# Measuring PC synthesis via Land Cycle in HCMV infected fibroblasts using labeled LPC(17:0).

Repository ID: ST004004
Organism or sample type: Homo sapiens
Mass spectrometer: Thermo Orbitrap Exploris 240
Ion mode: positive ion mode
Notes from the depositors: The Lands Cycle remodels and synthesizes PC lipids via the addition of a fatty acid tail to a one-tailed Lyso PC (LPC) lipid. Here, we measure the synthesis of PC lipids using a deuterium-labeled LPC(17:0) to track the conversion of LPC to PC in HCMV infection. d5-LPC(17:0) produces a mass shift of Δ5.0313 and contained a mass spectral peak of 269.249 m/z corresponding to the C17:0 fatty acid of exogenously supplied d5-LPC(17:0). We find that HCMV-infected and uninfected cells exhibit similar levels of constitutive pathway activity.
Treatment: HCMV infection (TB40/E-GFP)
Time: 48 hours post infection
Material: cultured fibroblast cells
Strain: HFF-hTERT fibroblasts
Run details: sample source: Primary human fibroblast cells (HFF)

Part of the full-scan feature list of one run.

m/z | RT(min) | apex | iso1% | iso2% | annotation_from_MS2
419.3157 | 0.04 | 7.7e4 | 45 | - |
513.8425 | 0.87 | 1.8e5 | - | - |
350.9826 | 0.87 | 1.0e5 | - | - |
513.8425 | 1.11 | 7.7e4 | - | - |
513.8427 | 1.94 | 8.4e4 | - | - |
513.8426 | 3.31 | 1.2e5 | - | - |
513.8425 | 3.42 | 1.2e5 | - | - |
288.9219 | 4.47 | 1.8e5 | - | - |
570.4576 | 4.98 | 6.8e4 | - | - | C29H64NO9+
482.4051 | 5.00 | 6.7e4 | - | - |
358.3680 | 5.00 | 6.7e4 | - | - |
475.2971 | 5.02 | 8.2e4 | - | - |
500.3944 | 5.08 | 1.5e5 | 33 | - |
526.4313 | 5.08 | 9.1e4 | - | - | C27H60NO8+
532.4479 | 5.12 | 1.1e5 | - | - |
369.2999 | 5.15 | 8.3e5 | 30 | 3 | C22H41O4+
614.5354 | 5.15 | 7.1e5 | 39 | - |
572.4884 | 5.15 | 9.2e4 | 41 | - |
535.3967 | 5.18 | 6.1e5 | 35 | 7 |
530.4414 | 5.19 | 1.4e6 | 32 | - |
341.2687 | 5.19 | 7.6e4 | - | - | C20H37O4+
586.5040 | 5.19 | 7.2e4 | - | - |
258.2702 | 5.19 | 6.6e4 | - | - |
397.3313 | 5.20 | 1.9e5 | - | - |
600.5197 | 5.20 | 1.2e5 | 41 | - |
616.5417 | 5.20 | 6.6e4 | - | - |
496.4207 | 5.23 | 7.0e4 | - | - |
540.4467 | 5.24 | 6.6e4 | - | - |
257.2668 | 5.31 | 7.5e5 | - | - |
256.2634 | 5.35 | 4.4e6 | - | - |
313.2737 | 5.35 | 8.6e4 | - | - |
353.2663 | 5.36 | 1.0e5 | - | - |
278.2454 | 5.37 | 1.8e5 | 20 | - |
622.5154 | 5.41 | 9.9e4 | 46 | - |
398.3629 | 5.46 | 2.5e5 | 27 | - |
693.6142 | 5.55 | 9.1e4 | 44 | - |
530.4204 | 5.58 | 8.9e4 | - | - |
382.3011 | 5.58 | 6.7e4 | - | - |
483.3468 | 5.67 | 1.2e5 | - | - |
306.2768 | 5.68 | 2.1e5 | - | - |
702.2134 | 5.70 | 9.2e4 | - | - |
359.3157 | 5.71 | 1.2e5 | 28 | - |
677.5828 | 5.72 | 1.3e5 | 45 | - |
310.3104 | 5.72 | 7.6e4 | - | - | C20H40NO+
284.2947 | 5.74 | 5.6e6 | 19 | 2 |
341.3050 | 5.74 | 1.5e5 | 31 | - | C21H41O3+
381.2976 | 5.77 | 2.4e5 | - | - |
394.3466 | 5.78 | 1.2e5 | 40 | - |
397.2917 | 5.81 | 6.4e4 | - | - |
429.2402 | 5.85 | 9.7e4 | - | - |
371.3156 | 5.93 | 4.2e5 | 25 | - |
472.4360 | 5.94 | 1.2e5 | 38 | - |
803.5427 | 5.96 | 1.6e5 | - | - |
814.6037 | 5.97 | 1.1e5 | 35 | - |
279.1590 | 5.99 | 5.1e5 | 23 | - |
776.2325 | 5.99 | 1.0e5 | 71 | 59 |
804.5465 | 5.99 | 8.4e4 | 37 | - |
391.2844 | 6.00 | 8.4e6 | 27 | 4 |
492.4046 | 6.00 | 5.1e6 | 35 | 6 |
413.2662 | 6.00 | 3.0e6 | 26 | 4 |
478.3890 | 6.00 | 1.0e6 | 35 | 5 |
464.3733 | 6.00 | 2.9e5 | 35 | - |
435.3217 | 6.00 | 1.6e5 | - | - |
261.1485 | 6.00 | 9.0e4 | - | - |
474.3788 | 6.00 | 6.4e4 | - | - |
450.3578 | 6.01 | 4.8e5 | 36 | - |
490.3890 | 6.01 | 8.3e4 | - | - |
340.3485 | 6.03 | 1.0e5 | - | - |
312.3261 | 6.06 | 1.6e5 | - | - |
321.3152 | 6.06 | 1.2e5 | - | - | C22H41O+
440.4655 | 6.07 | 7.9e4 | - | - |
967.6328 | 6.08 | 1.5e5 | 70 | 21 |
962.6773 | 6.08 | 1.4e5 | 61 | - |
558.4727 | 6.13 | 8.3e6 | 35 | 7 |
642.5666 | 6.13 | 4.7e6 | 43 | 10 |
338.3418 | 6.13 | 4.0e6 | 23 | - | C22H43NO [M+H]+
628.5511 | 6.13 | 8.9e5 | 44 | 10 |
600.5197 | 6.13 | 6.0e5 | 46 | 8 |
360.3237 | 6.13 | 3.4e5 | 25 | - |
489.3130 | 6.13 | 2.6e5 | 38 | - |
615.5386 | 6.13 | 1.8e5 | 22 | - |
541.4462 | 6.13 | 1.4e5 | - | - |
790.5595 | 6.13 | 1.4e5 | 69 | 24 |
585.4836 | 6.13 | 1.3e5 | 31 | - |
590.4331 | 6.13 | 7.2e4 | 45 | - |
405.3000 | 6.13 | 6.4e4 | - | - |
397.3313 | 6.14 | 3.3e6 | 28 | 4 |
563.4280 | 6.14 | 2.8e6 | 37 | 7 |
369.2999 | 6.14 | 1.4e6 | 25 | 4 | C22H41O4+
439.4622 | 6.14 | 2.6e5 | - | - |
579.4021 | 6.14 | 1.7e5 | 37 | - |
631.4154 | 6.14 | 8.9e4 | 57 | - |
425.3625 | 6.15 | 2.5e5 | 30 | - | C26H49O4+
366.3731 | 6.17 | 3.2e5 | - | - |
812.5416 | 6.17 | 8.2e4 | - | - |
367.3764 | 6.20 | 8.0e4 | - | - |
441.2976 | 6.23 | 4.3e5 | 28 | 6 |
850.2511 | 6.25 | 1.2e5 | 58 | 46 |
679.5985 | 6.25 | 9.3e4 | 54 | - |
419.3156 | 6.27 | 9.7e5 | 29 | - |
520.4360 | 6.27 | 6.1e5 | 37 | - |
506.4204 | 6.27 | 1.5e5 | 38 | - |
502.4103 | 6.31 | 7.5e5 | - | - |
721.6454 | 6.31 | 3.3e5 | 51 | - |
587.5076 | 6.31 | 2.1e5 | - | - |
503.4138 | 6.35 | 2.3e5 | - | - |
572.4886 | 6.35 | 1.1e5 | - | - |
762.6244 | 6.36 | 1.6e6 | 51 | 14 |
507.3655 | 6.36 | 3.0e5 | 34 | 8 |
341.2687 | 6.36 | 2.0e5 | 23 | - | C20H37O4+
340.3574 | 6.37 | 1.6e5 | - | - |
760.5853 | 6.41 | 1.2e5 | - | - |
433.3313 | 6.44 | 8.2e4 | - | - |
924.2698 | 6.56 | 7.1e4 | 90 | 68 |
738.6247 | 6.61 | 6.9e4 | 41 | - |
447.3469 | 6.73 | 1.0e5 | - | - |
537.5353 | 6.74 | 8.8e5 | 36 | 7 |
638.6559 | 6.74 | 1.9e5 | 51 | 10 |
531.4083 | 6.75 | 2.0e5 | 41 | - | C30H59O5S+
632.5281 | 6.75 | 8.0e4 | 47 | - |
638.4994 | 6.75 | 6.8e4 | 25 | - |
764.6399 | 6.76 | 2.4e6 | 57 | 16 |
557.4525 | 6.79 | 8.0e4 | - | - |
616.5418 | 6.80 | 2.6e5 | 18 | - |
536.4002 | 6.81 | 7.2e5 | 19 | - |
513.4150 | 6.81 | 9.6e4 | - | - |
530.4414 | 6.83 | 5.0e6 | 32 | 6 | C30H60NO6+
369.2999 | 6.83 | 2.8e6 | 25 | 4 | C22H41O4+
572.4885 | 6.83 | 3.4e5 | 38 | - |
341.2687 | 6.83 | 1.8e5 | 34 | - | C20H37O4+
772.6453 | 6.83 | 8.8e4 | 43 | - |
614.5354 | 6.84 | 2.9e6 | 41 | - |
535.3967 | 6.84 | 2.0e6 | - | - |
600.5198 | 6.84 | 5.1e5 | 42 | 9 |
603.3842 | 6.84 | 1.0e5 | - | - |
551.3709 | 6.85 | 1.2e5 | - | - |
504.4044 | 6.89 | 9.6e4 | 44 | - |
812.5884 | 6.94 | 1.3e5 | 53 | - |
651.5671 | 6.94 | 1.2e5 | 42 | - |
817.5441 | 6.95 | 7.9e4 | 45 | - |
693.6139 | 6.96 | 3.0e5 | 43 | - |
765.6434 | 6.96 | 2.7e5 | - | - |
998.2886 | 6.96 | 7.0e4 | 92 | 91 |
586.5041 | 6.99 | 7.2e6 | 39 | 8 | C34H64O6 [M+NH4]+
591.4594 | 6.99 | 2.9e6 | 35 | 8 |
397.3313 | 6.99 | 2.0e6 | 26 | - |
425.3626 | 6.99 | 1.8e6 | 27 | 4 |
659.4472 | 6.99 | 1.3e5 | 45 | - |
670.5980 | 7.00 | 4.3e6 | 40 | 10 |
656.5824 | 7.00 | 7.7e5 | 41 | 10 |
607.4336 | 7.00 | 2.1e5 | 39 | - |
569.4775 | 7.00 | 1.3e5 | 46 | - |
628.5510 | 7.01 | 5.6e5 | 39 | - |
453.3938 | 7.01 | 1.2e5 | 35 | - |
613.5151 | 7.01 | 9.6e4 | - | - |
530.4206 | 7.02 | 1.8e5 | 36 | - |
960.6620 | 7.02 | 7.7e4 | 74 | - |
699.5649 | 7.02 | 6.6e4 | 63 | - |
965.6174 | 7.03 | 9.4e4 | 55 | - |
677.5829 | 7.04 | 2.8e5 | 49 | 14 |
1194.8181 | 7.06 | 7.6e4 | 92 | 40 |
719.6299 | 7.07 | 1.5e5 | 50 | - |
819.5597 | 7.18 | 1.0e5 | 58 | 19 |
814.6040 | 7.19 | 1.9e5 | 48 | 17 |
394.3468 | 7.22 | 2.0e5 | 32 | - |
760.6090 | 7.22 | 1.4e5 | 54 | - |
962.6774 | 7.26 | 3.2e5 | 59 | 22 |
967.6328 | 7.26 | 3.1e5 | 62 | 22 |
540.5350 | 7.34 | 9.1e4 | - | - |
790.5593 | 7.34 | 9.0e4 | - | - |
746.5691 | 7.34 | 6.6e4 | - | - |
558.4726 | 7.37 | 1.7e7 | 33 | 6 |
642.5665 | 7.37 | 1.1e7 | 40 | 9 |
563.4280 | 7.37 | 6.7e6 | 35 | 6 |
369.2999 | 7.37 | 3.3e6 | 22 | 3 | C22H41O4+
628.5510 | 7.37 | 1.8e6 | 41 | 10 |
600.5197 | 7.37 | 1.2e6 | 43 | 8 |
631.4154 | 7.37 | 3.0e5 | 41 | - |
585.4838 | 7.37 | 2.1e5 | 30 | - |
766.6549 | 7.37 | 9.7e4 | - | - |
640.5510 | 7.37 | 9.2e4 | - | - |
693.3867 | 7.37 | 8.5e4 | 53 | - |
736.6087 | 7.37 | 7.3e4 | 73 | - |
641.5540 | 7.37 | 6.3e4 | - | - |
397.3313 | 7.38 | 7.6e6 | 26 | 4 | C24H45O4+
579.4019 | 7.38 | 4.1e5 | 42 | 10 |
541.4460 | 7.38 | 3.4e5 | 28 | - |
341.2686 | 7.38 | 1.3e5 | - | - | C20H37O4+
648.4059 | 7.38 | 1.2e5 | - | - |
572.4881 | 7.38 | 1.1e5 | 44 | - |
1103.8680 | 7.38 | 8.8e4 | 100 | - |
621.3868 | 7.38 | 7.2e4 | - | - |
425.3625 | 7.39 | 6.6e5 | 36 | - |
791.5626 | 7.39 | 8.5e4 | - | - |
492.4264 | 7.39 | 6.9e4 | - | - |
679.5985 | 7.41 | 2.7e5 | 55 | - |
701.5803 | 7.41 | 8.2e4 | - | - |
489.4153 | 7.42 | 9.4e4 | - | - |
586.4371 | 7.43 | 7.9e4 | - | - |
722.6487 | 7.45 | 4.7e5 | 26 | - |
